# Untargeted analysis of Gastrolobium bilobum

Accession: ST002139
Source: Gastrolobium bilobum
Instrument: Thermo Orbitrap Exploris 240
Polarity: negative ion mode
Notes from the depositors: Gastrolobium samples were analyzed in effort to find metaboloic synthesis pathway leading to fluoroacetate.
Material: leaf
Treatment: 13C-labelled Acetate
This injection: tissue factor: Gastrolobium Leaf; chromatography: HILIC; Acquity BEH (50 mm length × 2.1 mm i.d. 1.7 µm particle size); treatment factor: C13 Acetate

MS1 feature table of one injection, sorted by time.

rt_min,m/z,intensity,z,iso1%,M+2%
0.21,51.0315,1.3e5,-,-,-
0.21,420.2351,1.0e5,-,-,-
0.21,207.0774,9.1e4,-,-,-
0.21,393.1971,8.6e4,-,-,-
0.21,319.1513,8.5e4,-,-,-
0.21,527.2675,8.4e4,-,-,-
0.21,223.0976,6.8e4,-,-,-
0.21,321.1675,6.5e4,-,-,-
0.21,200.0200,5.8e5,1,7,-
0.21,279.1636,2.9e5,-,-,-
0.21,239.0561,1.6e5,-,-,-
0.21,153.0194,1.2e5,-,-,-
0.21,494.2066,1.2e5,-,-,-
0.21,478.1722,1.1e5,-,-,-
0.21,270.0732,7.2e4,-,-,-
0.21,514.2297,6.7e4,-,-,-
0.21,271.1190,5.6e4,-,-,-
0.21,117.0193,5.4e5,-,-,-
0.21,259.0030,5.3e5,1,9,-
0.21,299.1864,3.0e5,1,23,-
0.21,57.9757,2.7e5,-,-,-
0.21,254.1763,2.1e5,-,-,-
0.21,134.8947,1.6e5,-,-,-
0.21,72.9931,1.6e5,-,-,-
0.21,155.8741,1.3e5,-,-,-
0.21,364.0102,1.2e5,-,-,-
0.21,388.1613,1.1e5,-,-,-
0.21,510.2010,1.1e5,-,-,-
0.21,332.0220,9.8e4,-,-,-
0.21,115.0037,7.4e4,-,-,-
0.21,145.0619,6.3e4,-,-,-
0.21,136.8917,5.7e4,-,-,-
0.22,225.0170,5.3e5,1,9,8
0.22,466.1748,4.4e5,1,19,-
0.22,227.1289,2.8e5,1,16,-
0.22,225.1132,2.0e5,1,21,-
0.22,418.2198,1.9e5,1,32,-
0.22,158.9250,1.8e5,-,-,-
0.22,285.2072,1.8e5,-,-,-
0.22,213.1132,1.5e5,-,-,-
